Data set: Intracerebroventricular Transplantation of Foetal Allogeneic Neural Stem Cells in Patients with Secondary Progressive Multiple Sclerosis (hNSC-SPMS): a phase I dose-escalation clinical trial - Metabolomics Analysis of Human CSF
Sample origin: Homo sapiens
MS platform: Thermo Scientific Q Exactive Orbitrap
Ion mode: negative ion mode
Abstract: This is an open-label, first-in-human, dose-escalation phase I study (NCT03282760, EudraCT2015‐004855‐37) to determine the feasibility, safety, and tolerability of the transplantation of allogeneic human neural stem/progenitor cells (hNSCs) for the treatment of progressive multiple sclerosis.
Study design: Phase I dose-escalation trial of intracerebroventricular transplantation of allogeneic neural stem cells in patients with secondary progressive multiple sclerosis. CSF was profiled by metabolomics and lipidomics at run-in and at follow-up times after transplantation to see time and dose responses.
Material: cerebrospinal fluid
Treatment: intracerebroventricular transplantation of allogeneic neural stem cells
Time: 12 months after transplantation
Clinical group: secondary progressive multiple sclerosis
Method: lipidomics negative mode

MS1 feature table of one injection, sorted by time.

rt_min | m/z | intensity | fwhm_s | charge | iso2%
1.78 | 215.1285 | 9.0e3 | 7 | - | -
1.78 | 217.0981 | 8.6e3 | 7 | - | -
1.78 | 243.1966 | 7.9e3 | 3 | - | -
1.79 | 224.0322 | 9.1e4 | 5 | - | -
1.79 | 238.1446 | 1.0e4 | 13 | - | -
1.79 | 218.9987 | 1.0e4 | 5 | - | -
1.79 | 143.9903 | 9.3e3 | 14 | - | -
1.79 | 313.1765 | 8.5e3 | 3 | - | -
1.79 | 719.3443 | 1.5e4 | 8 | - | -
1.79 | 169.0609 | 1.3e4 | 18 | - | -
1.79 | 195.0770 | 1.1e4 | 21 | - | -
1.79 | 234.1581 | 8.0e3 | 5 | - | -
1.79 | 264.1823 | 7.5e3 | 3 | - | -
1.80 | 307.1588 | 2.6e4 | 4 | - | -
1.80 | 238.9688 | 1.7e4 | 30 | - | -
1.80 | 143.0814 | 9.9e3 | 5 | - | -
1.80 | 276.1715 | 8.7e3 | 4 | - | -
1.81 | 127.0500 | 9.7e3 | 12 | - | -
1.81 | 130.0861 | 8.0e3 | 3 | - | -
1.81 | 283.1556 | 1.3e4 | 5 | - | -
1.81 | 194.9811 | 9.5e3 | 6 | - | -
1.81 | 232.1555 | 7.5e3 | 2 | - | -
1.82 | 315.0216 | 1.3e4 | 8 | - | -
1.82 | 335.1899 | 1.2e4 | 2 | - | -
1.83 | 185.1540 | 7.0e4 | 126 | - | -
1.83 | 378.0036 | 3.3e4 | 3 | - | -
1.83 | 304.9648 | 1.9e4 | 3 | - | -
1.83 | 271.1666 | 9.1e3 | 3 | - | -
1.84 | 451.0404 | 1.1e4 | 6 | - | -
1.84 | 218.0933 | 1.0e4 | 3 | - | -
1.84 | 360.0164 | 9.9e3 | 3 | - | -
1.84 | 134.0599 | 6.8e3 | 3 | - | -
1.84 | 202.1079 | 1.0e4 | 10 | - | -
1.84 | 222.9350 | 9.3e3 | 4 | - | -
1.85 | 156.9800 | 1.1e4 | 2 | - | -
1.85 | 186.1573 | 9.3e3 | 10 | - | -
1.85 | 185.0813 | 9.1e3 | 6 | - | -
1.85 | 253.1196 | 8.9e3 | 5 | - | -
1.85 | 187.0969 | 8.5e3 | 3 | - | -
1.85 | 377.9854 | 8.2e3 | 3 | - | -
1.85 | 142.0498 | 8.2e3 | 3 | - | -
1.86 | 265.1480 | 9.0e4 | 12 | - | -
1.86 | 429.3011 | 3.8e4 | 3 | - | -
1.86 | 295.2283 | 1.4e4 | 13 | - | -
1.86 | 198.0765 | 1.1e4 | 12 | - | -
1.86 | 345.0685 | 1.1e4 | 3 | - | -
1.86 | 431.3167 | 1.1e4 | 2 | - | -
1.86 | 243.1350 | 9.5e3 | 5 | - | -
1.86 | 239.2010 | 9.4e3 | 5 | - | -
1.86 | 144.0556 | 8.9e3 | 4 | - | -
1.86 | 250.1448 | 1.7e4 | 20 | - | -
1.86 | 509.1188 | 1.5e4 | 24 | - | -
1.86 | 303.0206 | 1.5e4 | 4 | - | -
1.86 | 327.1805 | 1.4e4 | 6 | - | -
1.86 | 231.1430 | 1.2e4 | 21 | - | -
1.86 | 160.9345 | 1.0e4 | 8 | - | -
1.87 | 284.1700 | 1.3e4 | 27 | - | -
1.87 | 277.1562 | 1.0e4 | 13 | - | -
1.88 | 333.1385 | 2.9e4 | 8 | - | -
1.88 | 303.0028 | 1.8e4 | 6 | - | -
1.88 | 228.9658 | 2.1e4 | 9 | - | -
1.88 | 283.9947 | 1.2e4 | 4 | - | -
1.89 | 277.1842 | 6.5e4 | 16 | 1 | -
1.89 | 302.0054 | 2.5e4 | 7 | - | -
1.89 | 223.1199 | 1.5e4 | 4 | - | -
1.89 | 287.1518 | 1.3e4 | 6 | - | -
1.89 | 135.0441 | 1.0e4 | 20 | - | -
1.89 | 179.1012 | 9.3e3 | 4 | - | -
1.89 | 201.1028 | 8.9e3 | 3 | - | -
1.89 | 243.1602 | 8.1e3 | 3 | - | -
1.90 | 349.0554 | 3.2e4 | 15 | - | -
1.90 | 178.0865 | 1.4e4 | 18 | - | -
1.90 | 320.1977 | 1.2e4 | 5 | - | -
1.90 | 374.9921 | 1.0e4 | 6 | - | -
1.91 | 499.0721 | 1.3e4 | 5 | - | -
1.91 | 375.0964 | 1.3e4 | 3 | - | -
1.91 | 179.0930 | 1.2e4 | 11 | - | -
1.91 | 226.1080 | 1.1e4 | 7 | - | -
1.91 | 243.0355 | 1.0e4 | 5 | - | -
1.91 | 282.1463 | 1.0e4 | 5 | - | -
1.91 | 270.2522 | 9.0e3 | 10 | - | -
1.91 | 277.1668 | 8.7e3 | 3 | - | -
1.91 | 374.0998 | 1.7e4 | 6 | - | -
1.92 | 498.0934 | 1.5e4 | 27 | - | -
1.92 | 327.1926 | 1.4e4 | 21 | - | -
1.92 | 377.0220 | 1.1e4 | 4 | - | -
1.92 | 236.1042 | 1.0e4 | 8 | - | -
1.92 | 350.0552 | 9.2e3 | 4 | - | -
1.92 | 231.1135 | 9.1e3 | 6 | - | -
1.92 | 146.0236 | 9.0e3 | 6 | - | -
1.93 | 255.1716 | 1.5e4 | 31 | - | -
1.93 | 193.1087 | 1.2e4 | 2 | - | -
1.93 | 235.1087 | 9.7e3 | 7 | - | -
1.93 | 152.9671 | 9.4e3 | 3 | - | -
1.93 | 160.0969 | 8.8e3 | 2 | - | -
1.93 | 273.1359 | 8.8e3 | 5 | - | -
1.93 | 214.1890 | 1.5e4 | 21 | - | -
1.93 | 377.9853 | 1.1e4 | 3 | - | -
1.94 | 264.1353 | 1.5e4 | 33 | - | -
1.94 | 191.1183 | 1.2e4 | 12 | - | -
1.94 | 252.1605 | 9.5e3 | 2 | - | -
1.95 | 284.9744 | 1.2e4 | 4 | - | -
1.95 | 179.1181 | 9.2e3 | 4 | - | -
1.95 | 159.1016 | 9.1e3 | 9 | - | -
1.95 | 524.1120 | 9.0e3 | 3 | - | -
1.95 | 185.1287 | 7.9e3 | 3 | - | -
1.95 | 216.1237 | 2.1e4 | 27 | - | -
1.95 | 235.1449 | 2.0e4 | 11 | - | -
1.95 | 146.0812 | 8.0e3 | 5 | - | -
1.96 | 391.0197 | 2.5e4 | 3 | - | -
1.97 | 309.1745 | 3.0e4 | 4 | - | -
1.97 | 313.1760 | 1.3e4 | 4 | - | -
1.97 | 298.1771 | 1.0e4 | 2 | - | -
1.97 | 187.1331 | 1.0e4 | 8 | - | -
1.98 | 345.0682 | 3.1e4 | 4 | - | -
1.98 | 228.1238 | 2.2e4 | 40 | - | -
1.98 | 156.1019 | 1.6e4 | 42 | - | -
1.98 | 469.0874 | 8.2e4 | 3 | - | -
1.98 | 247.0311 | 6.0e4 | 4 | - | -
1.98 | 470.0883 | 4.9e4 | 3 | - | -
1.98 | 209.0302 | 4.1e4 | 3 | - | -
1.98 | 239.0231 | 3.8e4 | 11 | - | -
1.98 | 151.9873 | 2.9e4 | 2 | - | -
1.98 | 164.9810 | 2.9e4 | 4 | - | -
1.98 | 213.0251 | 2.4e4 | 2 | - | -
1.98 | 168.0188 | 2.3e4 | 6 | - | -
1.98 | 279.1638 | 2.2e4 | 10 | - | -
1.98 | 148.9579 | 2.2e4 | 7 | - | -
1.98 | 195.0144 | 1.9e4 | 3 | - | -
1.98 | 294.1826 | 1.7e4 | 14 | - | -
1.98 | 211.1699 | 1.6e4 | 7 | - | -
1.98 | 142.0862 | 1.1e4 | 7 | - | -
1.99 | 149.1982 | 1.1e5 | 3 | - | -
1.99 | 164.8173 | 8.3e4 | 4 | - | -
1.99 | 152.9670 | 8.1e4 | 4 | - | -
1.99 | 152.0049 | 7.5e4 | 4 | - | -
1.99 | 148.8174 | 6.7e4 | 2 | - | -
1.99 | 247.0438 | 6.6e4 | 3 | - | -
1.99 | 152.0086 | 4.6e4 | 4 | - | -
1.99 | 207.0873 | 4.2e4 | 3 | - | -
1.99 | 147.0292 | 4.1e4 | 3 | - | -
1.99 | 397.0661 | 3.4e4 | 6 | - | -
1.99 | 193.0351 | 3.1e4 | 7 | - | -
1.99 | 179.0192 | 2.9e4 | 4 | - | -
1.99 | 149.0595 | 2.4e4 | 5 | - | -
1.99 | 168.0435 | 2.4e4 | 4 | - | -
1.99 | 219.0071 | 2.1e4 | 4 | - | -
1.99 | 280.9819 | 2.1e4 | 4 | - | -
1.99 | 225.1856 | 1.9e4 | 22 | - | -
1.99 | 519.1033 | 1.6e4 | 5 | - | -
2.00 | 301.0408 | 1.1e5 | 5 | - | -
2.00 | 313.6576 | 7.8e4 | 3 | - | -
2.00 | 173.0242 | 7.3e4 | 4 | - | -
2.00 | 297.5817 | 6.7e4 | 3 | - | -
2.00 | 388.2710 | 6.4e4 | 3 | - | -
2.00 | 164.8203 | 5.4e4 | 4 | - | -
2.00 | 312.4975 | 4.3e4 | 4 | - | -
2.00 | 137.0263 | 4.2e4 | 6 | - | -
2.00 | 148.8201 | 4.1e4 | 3 | - | -
2.00 | 296.5101 | 3.6e4 | 4 | - | -
2.00 | 447.0815 | 3.5e4 | 7 | - | -
2.00 | 507.0303 | 3.2e4 | 4 | - | -
2.00 | 133.9847 | 3.2e4 | 4 | - | -
2.00 | 301.0480 | 2.6e4 | 10 | - | -
2.00 | 527.0201 | 2.4e4 | 8 | - | -
2.00 | 158.8580 | 2.3e4 | 6 | - | -
2.00 | 257.2395 | 2.2e4 | 31 | - | -
2.00 | 178.5023 | 1.8e4 | 4 | - | -
2.00 | 281.1873 | 1.5e4 | 31 | - | -
2.01 | 159.9450 | 1.1e5 | 6 | - | -
2.01 | 319.0333 | 9.8e4 | 4 | 1 | -
2.01 | 471.0660 | 8.6e4 | 3 | 1 | -
2.01 | 378.0031 | 8.5e4 | 3 | - | -
2.01 | 304.9645 | 8.4e4 | 3 | - | -
2.01 | 595.1012 | 8.0e4 | 3 | - | -
2.01 | 179.9044 | 7.6e4 | 5 | - | -
2.01 | 509.0090 | 6.6e4 | 3 | - | -
2.01 | 457.0640 | 6.3e4 | 3 | - | -
2.01 | 509.0640 | 6.2e4 | 3 | - | -
2.01 | 523.0615 | 6.0e4 | 2 | - | -
2.01 | 367.2124 | 5.9e4 | 4 | - | -
2.01 | 244.9973 | 5.9e4 | 4 | - | -
2.01 | 208.9753 | 4.7e4 | 3 | - | -
2.01 | 488.1083 | 4.5e4 | 3 | - | -
2.01 | 379.0010 | 4.4e4 | 5 | - | -
2.01 | 473.1087 | 4.3e4 | 3 | - | -
2.01 | 510.0103 | 4.0e4 | 2 | - | -
2.01 | 287.0447 | 3.6e4 | 4 | - | -
2.01 | 312.5050 | 3.6e4 | 5 | - | -
2.01 | 232.9243 | 3.4e4 | 2 | - | -
2.01 | 228.9658 | 3.4e4 | 3 | - | -
2.01 | 154.9463 | 3.3e4 | 4 | - | -
2.01 | 437.0249 | 3.2e4 | 3 | - | -
2.01 | 507.1391 | 3.2e4 | 4 | - | -
2.01 | 281.0152 | 2.9e4 | 7 | - | -
2.01 | 430.0166 | 2.8e4 | 4 | - | -
2.01 | 453.0915 | 2.3e4 | 3 | - | -
2.01 | 487.0441 | 2.1e4 | 4 | - | -
2.01 | 581.1035 | 1.9e4 | 3 | - | -
2.01 | 351.0523 | 1.7e4 | 6 | - | -
